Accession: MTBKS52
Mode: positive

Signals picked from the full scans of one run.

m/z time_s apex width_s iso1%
623.622 900 4.1e1 5 -
612.627 900 2.0e1 4 -
578.556 900 7.5e1 8 -
494.466 901 7.0e1 6 -
185.988 901 2.0e1 6 -
480.456 901 5.9e1 8 -
577.555 901 4.7e1 5 -
572.499 901 4.0e1 5 -
101.015 901 3.0e1 6 -
487.343 901 1.6e1 5 -
574.541 902 7.7e1 12 -
507.491 902 3.3e1 3 -
541.543 902 2.6e1 4 -
679.666 902 1.7e1 6 -
608.610 903 8.4e1 7 -
284.913 903 6.6e1 5 -
158.964 903 2.8e1 4 -
476.407 903 2.1e1 4 -
586.522 903 4.9e1 6 -
243.885 903 4.4e1 6 -
492.440 903 4.1e1 3 -
617.539 903 2.2e1 2 -
442.457 903 1.8e1 4 -
147.968 903 1.5e1 6 -
632.622 904 6.5e1 12 -
626.606 904 2.8e1 5 -
682.631 904 2.6e1 7 -
506.479 905 6.8e1 4 -
115.969 905 2.9e1 8 -
542.616 905 1.6e1 5 -
565.547 906 5.1e1 4 -
101.509 906 3.7e1 8 -
670.614 906 3.2e1 5 -
101.011 906 3.1e1 5 -
526.541 906 6.1e1 3 -
648.628 906 5.7e1 4 -
535.490 906 4.6e1 5 -
686.728 906 2.0e1 4 -
726.695 906 1.7e1 4 -
677.677 907 2.3e1 3 -
285.914 907 2.0e1 4 -
617.568 907 2.8e1 4 -
115.964 907 2.4e1 3 -
480.451 908 5.8e1 9 -
113.965 908 3.2e1 6 -
653.686 908 2.8e1 4 -
618.609 908 7.0e1 4 -
154.983 908 3.6e1 4 -
511.504 909 4.9e1 8 -
146.982 909 4.0e1 6 -
572.531 909 5.7e1 4 -
581.582 909 4.9e1 7 -
558.500 910 5.1e1 4 -
742.688 910 2.0e1 7 -
515.344 910 4.4e1 4 -
700.672 910 3.5e1 5 -
661.618 910 2.5e1 3 -
111.325 910 1.5e1 7 -
490.422 911 2.5e1 7 -
111.279 911 2.2e1 12 -
648.643 911 6.5e1 6 -
498.497 911 6.2e1 4 -
597.599 911 3.6e1 5 -
652.656 912 5.1e1 3 -
495.472 912 3.8e1 7 -
656.586 912 3.6e1 4 -
114.016 912 3.6e1 6 -
675.622 912 2.5e1 4 -
113.961 912 2.5e1 5 -
110.524 913 2.4e1 3 -
355.284 913 1.4e1 8 -
739.713 913 1.2e1 5 -
630.595 913 6.0e1 7 -
595.587 913 4.6e1 5 -
183.967 913 3.0e1 3 -
354.945 913 2.8e1 4 -
100.014 914 8.0e1 18 -
660.643 914 6.4e1 6 -
470.479 914 4.3e1 2 -
101.007 914 2.7e1 5 -
624.625 914 6.3e1 5 -
625.651 914 2.5e1 3 -
102.089 914 1.5e1 7 -
636.635 915 8.3e1 6 -
482.472 915 6.6e1 8 -
101.012 915 3.4e1 8 -
696.700 915 2.0e1 3 -
688.672 915 4.3e1 4 -
633.631 916 4.1e1 5 -
101.511 916 3.6e1 20 -
533.497 916 3.5e1 5 -
456.474 916 2.1e1 4 -
111.279 916 2.1e1 9 -
546.505 916 8.9e1 5 -
632.606 916 8.0e1 8 -
532.485 916 7.1e1 5 -
484.493 916 5.5e1 8 -
558.499 916 5.3e1 3 -
616.570 917 6.6e1 3 -
494.475 917 7.8e1 3 -
646.621 917 7.8e1 15 -
535.485 917 4.4e1 4 -
572.514 918 6.1e1 6 -
559.121 918 4.1e1 4 -
103.960 918 2.2e1 17 -
650.648 918 8.4e1 6 -
672.618 918 4.5e1 4 -
506.477 919 6.7e1 7 -
601.547 919 3.4e1 3 -
113.966 919 3.0e1 5 -
144.986 919 8.3e1 26 -
539.536 919 8.3e1 11 -
496.478 919 8.1e1 7 -
647.630 919 4.5e1 4 -
498.508 920 7.6e1 8 -
145.959 920 6.3e1 6 -
101.012 920 3.3e1 9 -
704.671 920 2.9e1 5 -
471.472 920 1.7e1 4 -
670.638 921 4.3e1 7 -
454.431 921 2.6e1 4 -
114.020 922 3.1e1 5 -
670.652 922 3.3e1 3 -
689.639 922 2.1e1 5 -
183.971 923 3.5e1 6 -
563.529 924 7.2e1 4 -
662.663 924 6.9e1 3 -
605.579 924 6.5e1 5 -
587.550 924 3.3e1 4 -
527.525 925 5.2e1 5 -
634.611 925 8.5e1 3 -
583.578 925 4.1e1 6 -
603.560 926 5.5e1 5 -
607.586 926 5.6e1 5 -
515.334 926 1.6e1 4 -
630.589 927 7.0e1 4 -
165.988 927 1.8e1 6 -
565.558 927 8.4e1 7 -
537.526 927 7.1e1 6 -
518.467 927 6.2e1 5 -
103.953 927 2.0e1 4 -
535.511 928 5.6e1 6 -
643.620 928 2.8e1 6 -
712.695 928 2.7e1 5 -
577.542 929 7.0e1 6 -
633.607 929 7.0e1 4 -
567.571 930 8.7e1 4 -
100.015 930 5.0e1 5 -
500.522 930 3.9e1 3 -
488.394 930 2.1e1 6 -
553.557 930 8.6e1 4 -
480.457 931 6.5e1 5 -
563.530 931 7.7e1 6 -
595.602 931 6.5e1 5 -
647.650 931 5.8e1 3 -
661.649 932 5.3e1 4 -
676.660 933 7.3e1 4 -
532.483 933 6.8e1 3 -
640.617 933 5.5e1 7 -
589.544 933 6.2e1 8 -
674.660 935 7.9e1 7 -
726.670 935 2.6e1 5 -
689.672 936 3.7e1 10 -
691.697 936 3.5e1 4 -
716.710 936 3.0e1 5 -
113.966 936 2.4e1 3 -
600.558 937 7.7e1 6 -
595.588 937 7.1e1 4 -
663.655 937 3.7e1 5 -
507.473 937 3.3e1 3 -
644.610 937 7.6e1 8 -
339.343 937 5.4e1 5 -
547.488 937 4.4e1 6 -
673.636 937 2.9e1 3 -
114.017 937 2.7e1 5 -
498.489 938 7.6e1 5 -
482.480 938 6.8e1 6 -
158.970 938 2.9e1 3 -
101.010 938 2.9e1 4 -
525.521 939 6.5e1 6 -
651.641 939 5.2e1 6 -
101.511 939 2.8e1 7 -
241.877 939 1.6e1 5 -
482.468 939 6.2e1 11 -
659.624 939 4.7e1 6 -
100.014 939 4.4e1 8 -
558.503 940 6.4e1 5 -
656.614 940 5.8e1 5 -
717.712 940 2.8e1 8 -
113.517 940 1.3e1 4 -
595.609 940 7.7e1 3 -
635.619 940 6.2e1 5 -
385.345 940 5.8e1 4 -
671.662 940 2.1e1 5 -
497.495 941 3.7e1 6 -
709.718 941 2.3e1 4 -
140.998 941 7.6e1 13 -
672.631 941 7.0e1 8 -
688.647 941 6.6e1 5 -
617.577 941 6.5e1 7 -
581.586 942 8.2e1 3 -
673.639 942 5.0e1 5 -
494.472 943 8.3e1 6 -
145.956 943 4.0e1 6 -
649.633 944 6.5e1 3 -
661.662 944 5.1e1 5 -
640.605 944 7.2e1 6 -
158.966 944 3.7e1 3 -
507.450 944 3.5e1 3 -
525.520 945 6.6e1 3 -
100.017 945 3.5e1 4 -
142.990 945 2.5e1 5 -
668.667 946 3.6e1 6 -
621.602 946 7.9e1 7 -
577.562 947 8.4e1 3 -
672.645 947 8.1e1 5 -
597.616 947 4.5e1 4 -
413.298 947 3.2e1 5 -
707.745 947 2.5e1 7 -
628.582 947 8.5e1 4 -
664.661 947 8.3e1 5 -
556.555 947 6.7e1 4 -
535.517 948 6.7e1 5 -
518.468 948 6.2e1 6 -
684.634 948 4.6e1 4 -
188.975 948 2.2e1 5 -
101.008 948 2.0e1 4 -
614.573 948 8.8e1 5 -
539.543 948 8.2e1 4 -
549.513 948 5.7e1 3 -
559.469 948 3.1e1 3 -
532.495 949 7.6e1 6 -
584.581 949 5.4e1 5 -
484.472 949 5.2e1 6 -
570.560 949 7.8e1 7 -
542.524 949 6.3e1 6 -
615.512 949 4.4e1 4 -
146.980 949 4.0e1 3 -
663.643 950 5.2e1 3 -
627.556 950 4.0e1 4 -
601.546 950 5.1e1 5 -
142.994 950 2.8e1 7 -
143.965 951 7.6e1 12 -
589.531 951 5.4e1 5 -
338.342 951 6.3e1 7 -
583.595 951 5.7e1 4 -
226.948 951 4.6e1 7 -
145.954 951 4.5e1 4 -
498.501 952 7.7e1 8 -
494.475 952 6.8e1 7 -
684.644 952 5.3e1 3 -
530.472 952 4.0e1 3 -
144.985 953 8.7e1 9 -
645.598 953 5.6e1 5 -
523.515 953 4.5e1 3 -
100.015 953 2.8e1 12 -
518.456 953 4.3e1 6 -
521.489 953 4.2e1 3 -
734.739 953 3.1e1 5 -
393.278 953 2.2e1 4 -
466.485 954 1.6e1 4 -
700.670 955 5.5e1 5 -
145.963 955 4.1e1 4 -
572.519 955 7.2e1 5 -
482.470 956 6.4e1 4 -
629.575 956 4.2e1 3 -
284.912 956 1.8e1 4 -
607.582 957 7.4e1 3 -
146.982 957 6.4e1 3 -
113.017 957 6.1e1 4 -
584.512 957 4.0e1 7 -
545.468 957 3.4e1 4 -
223.991 958 6.7e1 5 -
158.969 958 4.2e1 4 -
667.687 958 3.9e1 4 -
613.494 958 2.6e1 5 -
586.539 958 7.9e1 5 61
498.505 959 8.2e1 6 -
111.524 959 7.5e1 3 -
532.477 959 6.8e1 4 -
653.703 959 2.9e1 4 -
139.988 960 5.0e1 5 -
649.642 960 6.7e1 4 -
563.536 961 8.3e1 7 -
533.476 961 5.0e1 5 -
158.965 961 4.8e1 5 -
605.603 962 8.1e1 4 -
141.002 962 4.7e1 6 -
102.093 962 2.7e1 5 -
673.605 963 3.1e1 3 -
111.522 963 7.5e1 13 -
182.976 963 7.1e1 3 -
535.498 964 5.7e1 5 -
682.615 964 3.1e1 5 -
496.472 964 7.7e1 5 -
658.622 964 6.9e1 5 -
670.634 964 6.2e1 5 -
674.656 965 8.8e1 4 -
498.491 965 8.0e1 4 -
532.464 965 7.6e1 4 -
603.562 965 6.6e1 3 -
626.646 965 6.5e1 5 -
430.910 965 4.1e1 3 -
619.603 965 7.8e1 7 -
667.657 965 4.0e1 4 -
637.638 966 7.1e1 5 -
631.593 966 7.1e1 5 -
112.514 966 3.1e1 3 -
748.734 966 2.3e1 4 -
684.635 966 5.6e1 5 -
146.980 966 5.4e1 6 -
691.707 966 4.4e1 5 -
613.510 966 3.1e1 6 -
745.693 966 1.6e1 5 -
673.636 967 5.2e1 3 -
573.570 967 2.1e1 4 -
635.637 968 7.6e1 3 -
589.554 968 7.4e1 5 -
223.989 968 4.5e1 4 -
617.580 968 6.8e1 2 -
614.570 969 8.4e1 8 -
558.516 969 6.2e1 4 -
706.685 969 4.8e1 5 -
514.543 969 4.6e1 6 -
528.528 969 4.3e1 6 -
619.591 969 8.0e1 4 -
500.523 969 4.8e1 4 -
140.995 969 4.4e1 8 -
583.593 970 6.6e1 4 -
556.551 970 5.9e1 4 -
599.538 970 5.4e1 6 -
740.724 970 3.0e1 6 -
397.297 970 2.8e1 5 -
686.689 970 5.6e1 4 -
692.718 970 5.6e1 4 -
468.458 970 3.5e1 4 -
710.727 971 2.8e1 4 -
100.512 971 5.3e1 18 -
587.504 972 3.9e1 5 -
577.528 972 6.9e1 4 -
671.622 972 3.8e1 7 -
490.468 973 2.1e1 5 -
551.539 973 9.0e1 10 -
635.624 973 7.5e1 8 -
265.967 973 5.7e1 5 -
561.525 973 5.6e1 4 -
560.585 973 3.0e1 3 -
158.969 974 7.0e1 14 -
701.661 974 3.8e1 5 -
129.988 974 3.1e1 11 -
170.102 974 1.9e1 3 -
704.709 975 7.4e1 5 -
498.903 975 4.1e1 5 -
513.520 976 3.6e1 4 -
542.433 976 2.4e1 6 -
498.497 976 7.6e1 5 -
597.596 976 6.2e1 8 -
631.592 976 5.7e1 5 -
413.280 976 5.0e1 6 -
493.453 976 2.8e1 4 -
469.439 976 1.7e1 5 -
605.581 977 8.7e1 7 -
509.475 977 3.7e1 7 -
146.981 978 5.1e1 5 -
533.452 978 5.0e1 4 -
186.984 978 4.2e1 5 -
563.533 978 8.2e1 3 -
597.609 978 6.8e1 4 -
677.652 978 5.2e1 6 -
100.508 978 3.0e1 5 -
531.431 978 2.8e1 5 -
633.598 979 7.8e1 7 -
512.511 979 8.5e1 3 -
623.620 979 7.3e1 4 -
642.598 979 7.0e1 5 -
467.441 979 1.3e1 5 -
569.569 980 7.4e1 7 -
672.633 980 7.3e1 5 -
141.961 980 6.0e1 5 -
645.603 980 5.2e1 5 -
668.620 980 4.9e1 4 -
103.959 980 3.2e1 14 -
532.481 980 6.3e1 11 -
486.492 980 3.3e1 3 -
611.699 980 2.5e1 5 -
634.856 980 2.2e1 5 -
572.519 981 7.9e1 4 -
141.970 982 6.2e1 3 -
675.650 982 5.9e1 5 -
482.462 982 5.1e1 5 -
685.671 983 2.3e1 4 -
679.581 983 1.7e1 4 -
654.634 983 7.0e1 3 -
629.588 983 5.2e1 8 -
712.663 983 3.2e1 7 -
669.697 983 2.4e1 5 -
139.988 983 2.0e1 4 -
143.962 984 3.8e1 5 -
734.765 984 3.4e1 6 -
110.015 984 2.6e1 3 -
